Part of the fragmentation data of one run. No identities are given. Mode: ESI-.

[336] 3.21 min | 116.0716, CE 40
52.4693; 10 | 73.6219; 11 |
80.8090; 12 | 116.0717; 999

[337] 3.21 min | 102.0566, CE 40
61.0204; 527 | 74.0246; 322 |
75.0364; 933 | 76.0396; 999

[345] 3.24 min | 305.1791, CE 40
63.9623; 369 | 64.9702; 999 |
71.0138; 226 | 74.9912; 16

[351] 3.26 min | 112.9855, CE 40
68.9958; 999 | 112.9857; 81

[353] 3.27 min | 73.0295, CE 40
54.5537; 111 | 57.9933; 999 |
57.9956; 155 | 58.0058; 156 |
70.7110; 138

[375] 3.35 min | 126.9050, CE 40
126.9051; 999

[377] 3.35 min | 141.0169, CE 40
59.0137; 999

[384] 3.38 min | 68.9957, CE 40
60.5983; 15 | 68.9957; 999

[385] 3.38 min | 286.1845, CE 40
59.0137; 968 | 96.9977; 681 |
100.8554; 999 | 117.1144; 774 |
221.8739; 798

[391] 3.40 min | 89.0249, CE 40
52.6530; 22 | 62.1778; 24 |
89.0249; 999

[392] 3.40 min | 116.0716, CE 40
64.6806; 11 | 76.5380; 13 |
82.8346; 11 | 95.6110; 11 |
109.7567; 13 | 116.0717; 999

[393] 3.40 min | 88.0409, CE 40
51.1965; 12 | 58.7832; 13 |
64.2048; 12 | 78.7618; 14 |
88.0408; 999

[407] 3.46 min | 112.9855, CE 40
68.9957; 999 | 112.9855; 76

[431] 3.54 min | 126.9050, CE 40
126.9051; 999

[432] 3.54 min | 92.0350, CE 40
58.2922; 16 | 62.1419; 16 |
82.8759; 18 | 90.0197; 27 |
92.0351; 999

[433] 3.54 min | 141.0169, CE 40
59.0137; 999

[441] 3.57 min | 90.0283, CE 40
52.8805; 14 | 53.8243; 14 |
66.8428; 19 | 70.1187; 18 |
72.0173; 24 | 73.3048; 17 |
90.0284; 999

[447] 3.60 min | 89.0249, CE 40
51.9763; 24 | 69.9431; 30 |
87.0092; 26 | 89.0249; 999

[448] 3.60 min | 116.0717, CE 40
54.6605; 15 | 64.1522; 13 |
83.6050; 12 | 96.6381; 16 |
116.0717; 999

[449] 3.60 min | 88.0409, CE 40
51.4922; 12 | 52.1898; 12 |
57.4030; 14 | 66.2252; 12 |
71.0139; 25 | 75.6517; 14 |
85.6495; 15 | 88.0408; 999

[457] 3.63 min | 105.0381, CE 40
54.0824; 19 | 58.0287; 50 |
61.0204; 433 | 74.0243; 22 |
76.0397; 999 | 105.0382; 426

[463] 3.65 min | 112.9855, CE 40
68.9957; 999 | 112.9854; 86

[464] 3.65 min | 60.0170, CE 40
59.9851; 8 | 60.0171; 999

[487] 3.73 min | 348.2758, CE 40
59.0137; 999

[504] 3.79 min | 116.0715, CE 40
62.4613; 20 | 62.7212; 19 |
68.1259; 22 | 69.1970; 21 |
72.6227; 22 | 96.0516; 27 |
116.0716; 999

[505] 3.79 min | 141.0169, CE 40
59.0136; 999

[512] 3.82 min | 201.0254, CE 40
59.0137; 999 | 157.0356; 114 |
201.0257; 38

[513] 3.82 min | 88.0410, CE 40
71.0140; 11 | 88.0408; 999

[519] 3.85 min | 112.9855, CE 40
51.3270; 12 | 53.7513; 13 |
59.8040; 15 | 63.1781; 12 |
68.9957; 999 | 92.4595; 17 |
112.9853; 70

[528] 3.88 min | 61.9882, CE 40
61.9882; 999

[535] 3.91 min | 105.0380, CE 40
61.0204; 428 | 76.0397; 999 |
85.8666; 68 | 97.0131; 84 |
105.0380; 436

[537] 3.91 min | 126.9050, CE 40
83.0609; 16 | 124.0951; 9 |
126.9052; 999

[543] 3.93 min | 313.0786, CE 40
72.0416; 12 | 74.9910; 266 |
91.0227; 999 | 281.0164; 17

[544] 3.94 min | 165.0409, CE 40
74.9909; 89 | 91.0226; 35 |
137.0834; 36 | 149.0096; 999 |
165.0410; 154

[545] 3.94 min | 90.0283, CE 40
51.8111; 20 | 59.8606; 24 |
67.1241; 20 | 90.0283; 999

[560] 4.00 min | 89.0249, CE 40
59.9097; 11 | 71.0140; 22 |
87.0093; 26 | 89.0249; 999

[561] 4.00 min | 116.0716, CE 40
106.0800; 10 | 116.0716; 999

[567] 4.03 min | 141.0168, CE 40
59.0137; 999

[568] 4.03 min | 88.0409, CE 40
71.0138; 10 | 88.0408; 999

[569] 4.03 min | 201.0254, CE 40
59.0137; 999 | 157.0358; 98 |
201.0262; 31

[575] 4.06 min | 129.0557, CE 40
56.9477; 75 | 129.0559; 999

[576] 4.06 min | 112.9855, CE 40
68.9958; 999 | 112.9856; 59

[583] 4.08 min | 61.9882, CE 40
50.6453; 40 | 51.0841; 36 |
51.3034; 33 | 51.5117; 35 |
52.9964; 38 | 55.5558; 34 |
55.8712; 34 | 56.5447; 37 |
61.9882; 999

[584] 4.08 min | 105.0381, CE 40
58.0288; 57 | 60.0123; 29 |
61.0204; 400 | 76.0397; 999 |
80.0980; 26 | 98.9667; 33 |
105.0381; 410

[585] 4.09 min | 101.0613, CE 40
69.2311; 21 | 101.0614; 999

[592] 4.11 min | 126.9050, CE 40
57.9587; 7 | 74.0249; 8 |
82.9463; 10 | 83.0609; 16 |
109.0406; 20 | 126.9050; 999

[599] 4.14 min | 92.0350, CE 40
92.0351; 999

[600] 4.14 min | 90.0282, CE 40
57.1335; 22 | 58.1818; 22 |
62.2177; 25 | 90.0283; 999

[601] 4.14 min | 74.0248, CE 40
51.2266; 35 | 54.1169; 32 |
60.4458; 34 | 64.3859; 37 |
69.0196; 40 | 74.0248; 999

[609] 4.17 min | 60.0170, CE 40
60.0171; 999

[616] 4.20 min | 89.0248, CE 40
51.6537; 19 | 52.8229; 21 |
60.4875; 21 | 62.5669; 26 |
65.7155; 22 | 87.0094; 33 |
89.0249; 999

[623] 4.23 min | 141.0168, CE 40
59.0137; 999

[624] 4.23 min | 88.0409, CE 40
54.9756; 13 | 61.3411; 14 |
72.2714; 15 | 88.0408; 999

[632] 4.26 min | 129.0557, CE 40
85.0301; 108 | 129.0560; 999

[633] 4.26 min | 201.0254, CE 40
59.0137; 999 | 157.0357; 94 |
201.0256; 32

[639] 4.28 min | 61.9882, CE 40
61.9882; 999

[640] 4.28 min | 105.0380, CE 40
60.0124; 38 | 61.0204; 520 |
76.0397; 999 | 91.9792; 39 |
105.0381; 450

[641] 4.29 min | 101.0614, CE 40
55.6769; 14 | 101.0614; 999

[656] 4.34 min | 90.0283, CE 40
56.2786; 14 | 60.1993; 16 |
60.3735; 13 | 68.1612; 15 |
72.0174; 19 | 73.8286; 17 |
78.2687; 15 | 88.0127; 17 |
90.0283; 999

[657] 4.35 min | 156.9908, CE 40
59.0137; 999 | 111.0476; 13

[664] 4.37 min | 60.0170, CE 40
60.0171; 999

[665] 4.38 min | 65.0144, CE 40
64.0066; 36 | 65.0144; 999

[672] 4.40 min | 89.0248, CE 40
53.6940; 61 | 55.7541; 78 |
60.6901; 62 | 89.0249; 999

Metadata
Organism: Mus musculus
MS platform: Thermo Q Exactive Orbitrap
Study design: Mouse embryonic stem cell derived eye organoids were analysed by LC-MS/MS without isotopic labeling to document the natural abundance of isotopic carbons in metabolites. Three biologically independent samples were collected with no treatment.
Preparation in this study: Organoids washed in PBS, flash-frozen; extracted with 80% methanol and freeze-thaw, speedvac dried, resuspended in 80% acetonitrile; HILIC (XBridge BEH Amide) Q Exactive Orbitrap, polarity switching, m/z 60-900, data-dependent MS2.
This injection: treatment: none (no isotopic labeling); extract: 80% methanol; material: embryonic stem cell derived eye organoids; strain: Rx-GFP knock-in EB5 embryonic stem cell line; genotype: wild type
Dataset: Natural abundance of isotopic metabolite detection in mouse eye orgnaoids.
